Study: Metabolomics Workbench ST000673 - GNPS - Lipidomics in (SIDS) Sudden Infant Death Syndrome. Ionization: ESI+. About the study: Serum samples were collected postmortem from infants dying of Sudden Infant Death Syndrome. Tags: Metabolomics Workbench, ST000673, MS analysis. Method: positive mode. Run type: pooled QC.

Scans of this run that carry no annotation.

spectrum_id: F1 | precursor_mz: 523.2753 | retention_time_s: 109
mass/charge;I
86.0983;384
104.1082;1918
105.1116;567
124.9999;538
184.0733;10000
185.0764;2847
340.2940;522
446.2735;287
505.3494;5556
521.6923;276
END

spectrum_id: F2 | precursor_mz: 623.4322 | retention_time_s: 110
mass/charge;I
104.1092;166
111.0889;164
132.1381;198
184.0695;811
319.2013;180
342.1943;319
343.1937;10000
504.2706;129
504.3367;193
522.3550;1681
523.3660;131
564.2828;256
567.3884;171
585.4015;139
END

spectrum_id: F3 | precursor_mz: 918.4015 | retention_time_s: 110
mass/charge;I
498.1519;93
521.1405;483
594.1688;1016
638.1582;7563
656.1693;820
918.4000;10000
END

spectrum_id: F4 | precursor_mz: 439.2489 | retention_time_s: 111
mass/charge;I
107.0865;120
119.0867;129
133.0670;135
135.0803;297
159.1165;138
161.1327;139
207.1004;223
263.1294;362
305.1756;146
319.1947;10000
320.1955;303
337.2127;122
379.2164;1816
439.2484;3696
END

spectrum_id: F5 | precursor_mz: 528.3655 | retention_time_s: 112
mass/charge;I
104.1070;363
133.0872;155
161.0180;173
219.0570;282
328.2067;274
329.2082;430
339.2907;223
425.2631;191
469.2896;3425
487.1993;3560
487.3079;248
511.3339;253
511.4022;378
528.3602;10000
END

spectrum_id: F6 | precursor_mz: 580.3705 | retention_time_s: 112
mass/charge;I
104.1076;246
184.0727;1404
356.2210;116
504.3430;638
522.3558;10000
544.3326;104
545.4285;174
563.4186;105
580.3622;1052
END

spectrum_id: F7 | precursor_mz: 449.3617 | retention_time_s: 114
mass/charge;I
59.0636;1170
59.0718;624
141.0866;724
175.1400;1075
315.2752;2164
319.1976;1089
389.2717;1602
389.3441;1604
390.2559;1203
390.2710;4814
403.3577;8595
413.3386;6667
431.3186;2110
431.3557;10000
END

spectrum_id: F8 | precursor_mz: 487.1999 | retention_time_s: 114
mass/charge;I
88.1145;157
157.0670;131
171.1335;315
218.1755;93
219.0546;1674
263.1407;356
319.2045;112
353.1307;1246
383.1987;246
416.3553;128
434.3712;283
469.3789;136
470.3949;272
487.2035;10000
END

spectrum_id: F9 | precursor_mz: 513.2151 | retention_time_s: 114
mass/charge;I
257.1740;127
393.1777;144
427.2691;185
457.1519;10000
513.2137;3691
END

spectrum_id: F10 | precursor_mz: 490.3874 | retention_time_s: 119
mass/charge;I
147.0245;311
175.0153;118
313.2756;171
321.0261;742
322.0327;603
353.2484;140
377.0894;1614
378.0929;2135
409.3429;121
433.1546;531
434.1563;2561
455.3489;286
473.3750;449
490.3860;10000
END

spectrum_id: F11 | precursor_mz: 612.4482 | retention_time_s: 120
mass/charge;I
169.1194;383
185.1183;347
375.3652;914
391.3552;897
405.3712;594
421.3726;427
435.3478;1285
463.3749;446
510.3589;481
541.4586;378
559.4707;3933
577.4816;10000
595.4937;6230
612.4448;2223
END

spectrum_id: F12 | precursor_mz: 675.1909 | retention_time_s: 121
mass/charge;I
498.1532;712
544.1533;295
555.1502;666
556.1689;311
557.1561;512
558.1707;381
571.1801;1135
614.1732;751
615.1799;10000
615.3466;262
616.1725;8252
617.1733;7842
639.4517;160
675.1940;5815
END

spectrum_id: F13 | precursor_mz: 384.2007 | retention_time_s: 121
mass/charge;I
59.0652;151
121.0632;581
135.0813;408
136.0249;406
147.0780;227
162.1026;422
163.1109;318
164.0154;360
233.1906;10000
272.0777;1526
343.1836;182
349.3055;520
367.2848;490
384.1990;8135
END

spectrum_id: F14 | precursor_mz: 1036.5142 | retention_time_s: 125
mass/charge;I
119.0857;347
133.0649;135
263.1263;193
307.1178;230
397.2001;663
411.1810;298
489.2106;126
506.3591;293
531.2742;10000
548.3010;4521
1036.5095;3440
END

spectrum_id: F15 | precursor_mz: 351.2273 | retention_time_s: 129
mass/charge;I
89.0615;416
90.0648;180
133.0878;323
134.0921;172
151.0971;1909
152.0998;651
268.1324;108
268.1684;162
310.1696;1202
316.1972;117
333.3089;136
334.3062;638
334.3263;271
351.2272;10000
END

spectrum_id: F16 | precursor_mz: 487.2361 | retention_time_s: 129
mass/charge;I
133.0424;143
151.0509;406
182.1624;89
197.0122;119
217.0979;1210
235.1087;2477
281.0701;2009
406.3844;133
427.2180;156
427.2790;82
434.3753;186
443.3197;139
444.2573;412
487.2365;10000
END

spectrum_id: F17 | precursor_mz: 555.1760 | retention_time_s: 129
mass/charge;I
404.1656;2401
555.1740;10000
END

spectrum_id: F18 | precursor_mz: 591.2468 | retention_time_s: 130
mass/charge;I
59.0634;5375
60.0657;355
289.1530;260
339.2498;2170
474.2596;284
513.3277;303
531.1108;261
531.1655;336
532.2773;1118
533.3470;256
556.4440;214
573.4540;590
574.4589;524
591.2412;10000
END

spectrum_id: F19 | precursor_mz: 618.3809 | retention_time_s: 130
mass/charge;I
88.1136;8455
119.0843;334
340.2545;305
499.1534;304
500.1628;718
531.2714;972
558.4377;374
559.1713;4301
618.3789;10000
END

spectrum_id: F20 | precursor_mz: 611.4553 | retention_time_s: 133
mass/charge;I
279.2331;188
280.2363;135
295.1948;10000
313.2055;305
355.2174;828
404.3582;143
524.3765;164
540.4531;124
551.4353;8916
558.4621;520
569.4557;147
576.4714;1234
593.4744;168
594.4857;1036
END

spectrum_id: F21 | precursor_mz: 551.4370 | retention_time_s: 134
mass/charge;I
119.0864;546
120.0908;294
161.0948;393
162.0999;196
231.1747;987
232.1770;871
295.1947;2686
382.1845;2251
383.1864;6348
414.1951;191
533.1909;244
534.1942;10000
534.2876;2030
551.4348;2715
END

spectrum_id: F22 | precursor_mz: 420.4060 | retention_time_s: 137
mass/charge;I
88.1133;10000
171.1383;6182
296.9997;672
313.0113;2008
319.1881;634
325.0300;1187
325.0445;1151
325.2770;512
335.1790;779
385.2884;1114
385.3463;2158
403.1393;569
403.3060;2115
420.4013;6763
END

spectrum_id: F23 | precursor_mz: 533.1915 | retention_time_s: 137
mass/charge;I
119.0851;2313
120.0894;989
161.0968;1569
231.1749;4111
237.1635;1334
321.0282;1007
377.0880;794
382.1842;10000
413.1829;727
471.3510;740
473.2695;964
474.2638;3799
477.1812;3052
533.1907;8228
END

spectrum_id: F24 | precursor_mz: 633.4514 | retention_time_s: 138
mass/charge;I
101.1080;52
281.2462;56
498.1531;301
555.1406;67
556.1542;63
557.1570;191
560.1520;105
571.1788;364
573.1586;59
615.1641;109
616.1734;4988
616.5119;57
633.4508;10000
END

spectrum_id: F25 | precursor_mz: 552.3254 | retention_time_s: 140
mass/charge;I
88.1137;1804
331.1473;553
382.1859;691
383.1852;720
384.1898;790
455.1357;1342
492.2106;565
511.1984;2556
511.3037;559
535.1992;1906
535.2941;2428
535.3936;589
535.4354;662
552.3202;10000
END

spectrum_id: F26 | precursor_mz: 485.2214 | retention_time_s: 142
mass/charge;I
223.0522;1259
271.2007;363
279.1175;787
297.1258;440
305.2323;1508
321.2130;1203
324.3256;294
335.1812;460
365.2593;1599
373.0982;504
425.3051;475
427.3901;320
429.1624;3154
485.2242;10000
END

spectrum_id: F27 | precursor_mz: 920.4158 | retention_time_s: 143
mass/charge;I
498.1522;96
521.1393;493
594.1697;1051
638.1586;7744
656.1708;771
920.4143;10000
END

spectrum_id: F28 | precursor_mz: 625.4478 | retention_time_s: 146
mass/charge;I
59.0629;133
104.1072;120
184.0718;53
343.2041;538
506.3478;108
524.3721;1104
526.3726;224
563.3323;121
565.3594;57
617.4830;254
625.4439;10000
END

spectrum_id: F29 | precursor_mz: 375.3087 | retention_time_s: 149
mass/charge;I
57.0725;242
59.0643;307
83.0522;583
95.0837;156
101.0619;402
119.0790;175
137.0794;374
239.2369;433
315.2259;4421
334.1760;439
357.3036;10000
358.1813;303
358.3060;681
375.3091;5679
END

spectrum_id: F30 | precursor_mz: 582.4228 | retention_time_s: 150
mass/charge;I
104.1079;220
184.0739;1598
337.0256;188
459.2177;329
483.3141;159
506.3518;386
506.3683;442
520.2712;556
524.3695;10000
526.1860;767
547.4427;212
565.2391;201
565.4465;402
582.4172;1027
END

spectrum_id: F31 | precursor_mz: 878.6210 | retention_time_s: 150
mass/charge;I
217.1481;211
242.1405;167
242.1605;251
487.2795;1068
546.3530;10000
547.3680;252
553.2543;1704
637.3207;271
654.3365;275
655.3423;367
736.3963;729
818.2691;308
818.5818;308
878.6237;4182
END

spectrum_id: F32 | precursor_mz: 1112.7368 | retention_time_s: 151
mass/charge;I
476.3796;245
487.2797;538
488.2875;328
546.3527;10000
547.3572;8330
616.1763;156
END

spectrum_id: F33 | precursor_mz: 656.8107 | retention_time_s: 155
mass/charge;I
525.1846;674
526.1824;511
527.1859;927
581.2399;3054
582.2476;936
583.2476;4067
584.2488;1444
616.1766;2617
637.3029;8428
638.3093;793
639.3119;10000
640.3123;5576
654.3294;1592
656.8076;2759
END

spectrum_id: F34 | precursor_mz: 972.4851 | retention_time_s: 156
mass/charge;I
525.1828;216
581.2416;1477
582.2444;136
637.3041;10000
638.3090;1129
654.3305;2954
655.3351;337
972.4785;2039
END

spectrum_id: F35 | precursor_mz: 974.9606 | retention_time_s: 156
mass/charge;I
525.1765;272
581.2411;1605
582.2444;281
637.3026;10000
638.3072;1659
639.3088;745
640.3109;220
654.3298;1948
655.3419;317
659.2861;7441
660.2913;815
966.4471;411
966.9553;199
974.9568;6733
END

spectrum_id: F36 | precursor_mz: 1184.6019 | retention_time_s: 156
mass/charge;I
119.0856;269
263.1271;134
307.1193;143
397.1987;497
411.1816;294
531.2741;10000
548.3031;1070
637.3057;789
654.3254;281
1184.5972;4685
END

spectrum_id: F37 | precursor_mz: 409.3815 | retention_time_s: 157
mass/charge;I
89.0618;1567
90.0643;321
107.0717;177
133.0863;1542
134.0897;731
151.0965;359
152.0987;300
177.1136;516
178.1156;381
195.1228;8022
196.1265;5073
327.1876;244
391.3622;244
392.3429;10000
END

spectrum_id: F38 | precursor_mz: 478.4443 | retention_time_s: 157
mass/charge;I
85.0316;390
88.0741;353
88.1130;10000
337.2666;173
345.2646;350
371.1031;544
397.3026;375
442.3814;791
443.3453;1090
460.1947;303
460.3967;404
461.1890;606
461.3581;808
478.4485;7701
END

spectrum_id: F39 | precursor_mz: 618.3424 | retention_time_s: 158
mass/charge;I
88.0778;935
88.1141;10000
119.0856;1324
133.0647;427
263.1310;587
339.2503;757
340.2506;670
397.2031;624
411.1797;693
499.1469;436
500.1574;414
531.2734;6903
558.1668;767
559.1696;5418
END

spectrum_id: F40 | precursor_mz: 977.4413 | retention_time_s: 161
mass/charge;I
89.0593;212
147.1037;272
340.2422;1035
341.2538;1797
369.2956;432
553.2516;1585
617.1706;465
617.1881;558
659.2802;2402
669.0912;290
977.4346;10000
END

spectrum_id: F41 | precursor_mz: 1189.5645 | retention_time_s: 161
mass/charge;I
553.2544;10000
659.2864;261
1140.7866;102
1189.5470;9771
END

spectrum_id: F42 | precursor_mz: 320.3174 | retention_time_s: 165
mass/charge;I
63.0439;159
71.0888;495
89.0608;3967
102.1282;269
107.0715;10000
127.1490;113
237.1763;256
260.1059;161
278.1642;333
285.1744;225
303.1839;232
303.2885;8564
320.3173;4492
END

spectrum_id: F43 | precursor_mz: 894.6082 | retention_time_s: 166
mass/charge;I
347.3144;4350
364.2874;1925
364.3439;8200
531.2672;2324
537.2909;2337
538.2929;1993
553.2209;1054
554.2662;3253
594.1810;1093
616.1622;1112
616.1920;1947
638.1519;1745
638.1753;2358
894.6055;10000
END

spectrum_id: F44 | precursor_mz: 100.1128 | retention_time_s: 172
mass/charge;I
53.0419;549
55.0577;10000
59.0662;193
67.9945;269
83.0872;8291
100.1139;9844
END

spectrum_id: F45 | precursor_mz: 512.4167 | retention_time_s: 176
mass/charge;I
89.0597;354
104.1133;129
133.0854;721
177.1096;292
184.0735;222
255.2339;143
283.1716;301
327.2001;2666
449.3992;237
459.3923;96
477.4326;98
494.3594;132
495.3971;1011
512.4127;10000
END

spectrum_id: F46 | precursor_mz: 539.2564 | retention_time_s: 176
mass/charge;I
104.1093;715
107.0469;600
159.0813;2217
175.0151;905
184.0719;4438
185.0757;1478
468.3940;1068
483.1881;574
486.4088;1024
504.4091;2086
521.3627;530
521.3843;597
522.4273;10000
539.2559;7483
END

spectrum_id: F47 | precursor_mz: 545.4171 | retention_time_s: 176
mass/charge;I
144.9471;106
165.0298;340
183.0412;1410
229.0026;2920
295.2312;168
321.2395;165
361.1002;336
379.1074;1401
435.1691;10000
485.1074;103
545.4175;5684
END

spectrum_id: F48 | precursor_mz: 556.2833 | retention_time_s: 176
mass/charge;I
159.0801;2119
223.0609;1660
268.9969;1148
281.0484;1271
283.0489;1106
355.0647;2034
356.0709;1870
357.0672;6948
371.1000;3638
371.2294;1798
372.0989;2322
373.0996;8027
483.1892;1160
539.2566;10000
END

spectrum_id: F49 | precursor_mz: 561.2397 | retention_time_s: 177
mass/charge;I
419.3997;241
458.2752;168
501.1081;263
502.2904;1512
561.2350;10000
END

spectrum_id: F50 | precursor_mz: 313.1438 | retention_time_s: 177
mass/charge;I
65.0400;615
88.1087;654
91.0553;10000
93.0625;192
102.0926;134
121.0315;948
126.0506;298
136.1261;310
149.0242;9512
205.0860;3894
212.1345;918
239.0768;308
240.1676;206
313.1413;5225
END

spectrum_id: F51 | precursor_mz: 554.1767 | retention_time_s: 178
mass/charge;I
207.0321;853
223.0629;2558
266.9986;1862
281.0509;1918
297.0815;503
341.0168;409
355.0699;6777
371.1008;10000
420.1850;734
445.1212;427
519.1385;608
537.1504;541
537.4391;645
554.1763;3321
END

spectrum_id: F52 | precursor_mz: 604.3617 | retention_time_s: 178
mass/charge;I
74.0981;1962
119.0891;361
229.0006;267
263.1240;268
307.1185;155
379.1165;172
435.1742;506
531.2551;294
531.2730;1021
545.2796;206
546.3533;206
587.3284;1742
602.4246;217
604.3618;10000
END

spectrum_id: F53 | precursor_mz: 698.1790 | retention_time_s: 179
mass/charge;I
498.1504;206
521.1405;936
550.1761;122
579.1495;184
594.1668;1388
638.1574;10000
656.1696;845
698.1755;5386
END

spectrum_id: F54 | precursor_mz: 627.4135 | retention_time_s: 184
mass/charge;I
165.0883;258
166.0941;456
219.1734;10000
432.4000;716
433.3852;359
434.3998;1147
480.2397;314
554.3182;338
567.4017;365
591.3962;629
595.4252;350
610.4058;709
610.4319;769
610.4678;497
END

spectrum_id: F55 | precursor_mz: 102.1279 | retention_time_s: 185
mass/charge;I
57.0738;80
58.0680;1008
60.0477;7271
60.0850;1537
61.0703;99
72.0839;228
74.0993;792
84.0820;73
102.1295;10000
END

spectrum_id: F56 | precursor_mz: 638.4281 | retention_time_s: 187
mass/charge;I
59.0632;1584
294.2051;97
337.1858;232
497.3763;113
521.1307;86
582.2601;107
582.2828;183
597.2907;123
620.4076;126
621.2956;63
621.3713;378
638.4260;10000
END

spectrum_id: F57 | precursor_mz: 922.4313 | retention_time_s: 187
mass/charge;I
521.1381;531
594.1678;1215
638.1586;7861
656.1691;869
922.4307;10000
END

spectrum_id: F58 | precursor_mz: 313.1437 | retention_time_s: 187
mass/charge;I
65.0423;232
65.0483;199
81.0721;222
91.0551;7686
110.0598;259
121.0291;1372
149.0252;10000
170.1217;322
205.0877;2998
212.1246;1320
239.0695;127
271.2463;136
271.9348;407
313.1462;7095
END

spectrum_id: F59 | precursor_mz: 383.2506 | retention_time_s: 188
mass/charge;I
323.2252;10000
324.2293;161
341.2371;256
383.2528;5571
END

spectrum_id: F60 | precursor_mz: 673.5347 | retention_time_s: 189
mass/charge;I
315.2260;122
329.2429;10000
367.2814;1769
389.2620;544
591.5273;103
594.1632;121
613.5049;558
614.1815;135
616.1711;179
631.5204;162
638.1609;151
673.5320;8359
END

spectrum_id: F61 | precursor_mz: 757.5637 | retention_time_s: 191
mass/charge;I
184.0752;115
301.1424;194
367.2852;557
389.2667;296
413.2673;10000
695.5193;519
757.5596;2871
END

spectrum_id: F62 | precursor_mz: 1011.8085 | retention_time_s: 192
mass/charge;I
309.2125;490
383.2447;166
401.2590;191
635.4922;278
653.5033;236
665.3787;112
667.5191;9717
727.5380;1237
951.8047;110
1011.8098;10000
END

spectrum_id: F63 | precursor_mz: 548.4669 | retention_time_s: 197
mass/charge;I
119.0858;2676
133.0649;672
243.1019;166
251.1992;248
263.1300;864
279.1262;147
279.2297;129
307.1205;305
397.1994;1133
411.1750;366
411.1928;137
513.4412;227
531.2748;10000
531.4398;777
END

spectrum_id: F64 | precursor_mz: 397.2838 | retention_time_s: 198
mass/charge;I
59.0645;10000
88.1142;1567
100.1086;938
119.0864;1323
133.0669;950
155.0291;2335
173.0434;1444
285.1668;3244
337.2335;1176
361.3570;696
379.3129;1826
379.3640;1247
380.1978;713
380.3099;714
END

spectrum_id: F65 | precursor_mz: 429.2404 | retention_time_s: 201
mass/charge;I
88.1098;1982
88.1160;2642
89.1191;2656
165.0918;1808
232.1790;2143
412.3526;10000
END

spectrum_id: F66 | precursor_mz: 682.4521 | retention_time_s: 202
mass/charge;I
59.0645;574
119.0886;724
133.0641;540
237.1665;429
397.2059;423
411.1775;666
505.1690;686
531.2720;1162
581.2776;1303
622.1791;1671
622.2039;861
637.3456;6263
665.3494;2455
682.4545;10000
END

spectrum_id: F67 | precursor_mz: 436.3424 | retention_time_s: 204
mass/charge;I
71.0870;238
74.1033;243
84.0793;194
88.1153;199
125.1331;316
149.0232;5762
167.0342;1487
293.1744;967
353.1903;266
391.2830;5161
418.3719;722
419.3086;1415
419.3830;1447
436.3376;10000
END

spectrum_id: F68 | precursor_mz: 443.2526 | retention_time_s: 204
mass/charge;I
88.1130;308
323.2271;1117
383.2374;352
383.2622;163
443.2524;10000
END

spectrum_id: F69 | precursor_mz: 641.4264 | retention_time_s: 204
mass/charge;I
111.0916;414
219.1761;10000
250.1812;1117
521.2083;537
641.4277;9214
END

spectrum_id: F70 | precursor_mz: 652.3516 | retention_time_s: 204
mass/charge;I
88.0789;189
88.1128;2061
250.1827;128
557.1476;381
616.1315;300
616.1777;1151
652.3503;10000
END

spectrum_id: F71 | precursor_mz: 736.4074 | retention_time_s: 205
mass/charge;I
100.1127;1359
616.1762;1660
617.1792;7697
618.1804;10000
630.3447;642
637.3438;1676
638.1597;1119
640.1562;1569
674.2106;638
676.1343;511
676.2151;1125
676.2323;1701
676.2621;550
719.4670;475
END

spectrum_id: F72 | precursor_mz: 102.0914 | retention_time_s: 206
mass/charge;I
58.0678;1214
60.0479;10000
60.0846;1906
61.0669;177
72.0829;211
74.0991;692
84.0835;209
102.0931;5703
END

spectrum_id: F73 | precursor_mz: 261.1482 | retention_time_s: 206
mass/charge;I
98.9756;10000
99.9786;4609
140.0031;788
141.0089;1579
154.9164;1656
158.9930;3926
159.0277;839
160.0019;3156
160.0370;1863
201.0184;3065
219.1261;1969
226.1706;2501
244.1172;1559
244.2099;1560
END

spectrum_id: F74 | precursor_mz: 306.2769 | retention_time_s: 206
mass/charge;I
73.0688;296
88.1126;995
113.0592;1245
113.1291;246
219.1698;797
223.1806;172
227.1949;580
264.1407;125
271.1508;380
289.1656;523
289.2832;654
306.2755;10000
END

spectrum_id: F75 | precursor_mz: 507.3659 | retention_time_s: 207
mass/charge;I
85.0317;164
117.0980;96
119.0868;113
211.0981;505
297.2611;205
297.2874;153
425.3086;490
507.3647;10000
END

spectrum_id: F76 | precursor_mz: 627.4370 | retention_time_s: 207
mass/charge;I
59.0623;265
365.3015;94
413.2573;100
507.2298;222
523.2958;338
567.3699;670
567.3868;352
567.4070;821
616.1694;1100
616.1943;367
627.4343;10000
END

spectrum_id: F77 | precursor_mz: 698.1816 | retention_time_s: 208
mass/charge;I
498.1482;227
521.1400;991
550.1711;162
579.1478;199
594.1667;1892
636.1183;125
638.1559;10000
656.1673;709
698.1793;4458
END

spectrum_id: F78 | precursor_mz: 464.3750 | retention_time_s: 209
mass/charge;I
74.0982;7065
88.1137;452
137.0924;313
165.0916;2434
171.1398;490
341.0184;1538
404.3581;430
405.2199;323
428.3486;443
429.0896;2776
429.3707;1979
446.3761;613
447.1014;509
464.3795;10000
END

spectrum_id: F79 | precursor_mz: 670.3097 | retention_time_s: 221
mass/charge;I
329.0974;132
385.1631;107
409.0493;182
485.0922;261
541.1524;623
541.1752;217
597.2141;2673
617.1619;136
617.1820;309
653.2830;10000
653.3623;608
670.3071;1963
END

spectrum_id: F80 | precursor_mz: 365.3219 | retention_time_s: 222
mass/charge;I
99.0611;169
155.1088;94
177.1630;67
280.2044;168
281.2023;294
282.1549;147
282.1866;126
347.2285;93
347.3172;420
365.3219;10000
END

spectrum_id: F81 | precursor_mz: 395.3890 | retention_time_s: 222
mass/charge;I
57.0735;527
59.0642;536
69.0717;580
151.0202;857
151.1434;1071
153.1550;216
195.1193;1461
359.3251;1322
377.3462;2540
377.3715;1016
378.3117;6830
378.3257;1017
378.3537;339
395.3902;10000
END

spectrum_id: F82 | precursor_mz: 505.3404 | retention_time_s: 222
mass/charge;I
59.0617;10000
88.1132;811
111.0959;910
115.0894;695
133.0687;2490
155.0355;1612
188.1498;888
337.2181;3170
338.2154;2381
392.2778;2564
446.3810;2735
447.3767;2738
452.3559;918
488.2800;4767
END

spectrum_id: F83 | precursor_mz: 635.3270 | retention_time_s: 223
mass/charge;I
203.1463;203
219.1742;681
279.1055;267
361.0963;435
467.1221;231
467.1378;609
523.2017;2164
559.1811;378
573.1665;298
573.2015;298
579.2631;2134
599.4222;348
618.1845;2170
635.3253;10000
END

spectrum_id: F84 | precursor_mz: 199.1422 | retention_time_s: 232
mass/charge;I
54.9885;610
57.9390;626
74.0980;1062
98.9764;9629
115.0516;927
116.9483;771
129.1048;779
140.0025;2319
157.0979;2800
157.9750;4961
158.0125;5391
180.9769;1069
181.0289;1125
199.1446;10000
END

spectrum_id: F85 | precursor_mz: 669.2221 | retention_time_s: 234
mass/charge;I
59.0635;1199
219.1734;1539
279.1567;307
413.2650;734
596.3746;299
607.0335;362
616.1763;5283
633.1702;708
633.1868;646
633.4315;277
639.1489;309
639.1674;1005
652.1556;312
669.2265;10000
END

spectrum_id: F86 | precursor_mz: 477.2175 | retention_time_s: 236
mass/charge;I
139.0753;652
147.0178;532
165.0275;1085
181.0895;678
183.0405;1770
229.0011;4057
250.1768;668
326.9761;588
379.1038;854
394.2412;677
417.1562;1062
435.1690;10000
445.3774;2332
477.2185;6601
END

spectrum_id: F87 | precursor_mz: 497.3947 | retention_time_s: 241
mass/charge;I
59.0644;2483
283.1750;1720
377.1771;576
413.2760;2413
414.2694;1677
415.2757;3830
420.3473;1014
461.3643;637
462.3502;638
462.4002;2481
479.4184;1444
479.4646;650
480.4069;3034
497.3904;10000
END

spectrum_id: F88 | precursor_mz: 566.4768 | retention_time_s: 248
mass/charge;I
88.1129;2197
135.1150;147
147.1161;221
161.1325;253
189.1629;144
243.2137;228
257.2271;141
287.2721;131
369.3520;10000
419.3573;191
461.3658;175
479.3682;580
548.3777;442
566.4744;8096
END

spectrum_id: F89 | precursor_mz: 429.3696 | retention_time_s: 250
mass/charge;I
59.0633;3361
88.1148;662
102.1274;323
165.0930;1103
286.1698;203
295.1996;275
379.3211;233
383.3120;235
383.3308;1643
394.3721;555
411.3045;675
411.4075;324
412.4273;324
429.3725;10000
END

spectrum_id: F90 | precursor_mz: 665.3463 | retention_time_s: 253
mass/charge;I
119.0852;1481
133.0650;1304
235.1495;634
237.1629;2318
279.1276;571
411.1809;1252
429.1908;765
441.1947;428
531.2823;585
603.4393;962
605.4356;461
618.1927;685
621.1796;440
665.3469;10000
END

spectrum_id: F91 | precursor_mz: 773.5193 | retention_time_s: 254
mass/charge;I
184.0736;495
535.1926;635
536.2205;703
579.2612;452
580.2680;1157
614.1761;645
616.1805;439
644.2618;486
699.3104;1443
700.3217;10000
713.3350;473
755.5558;616
756.3862;5264
773.5220;9814
END
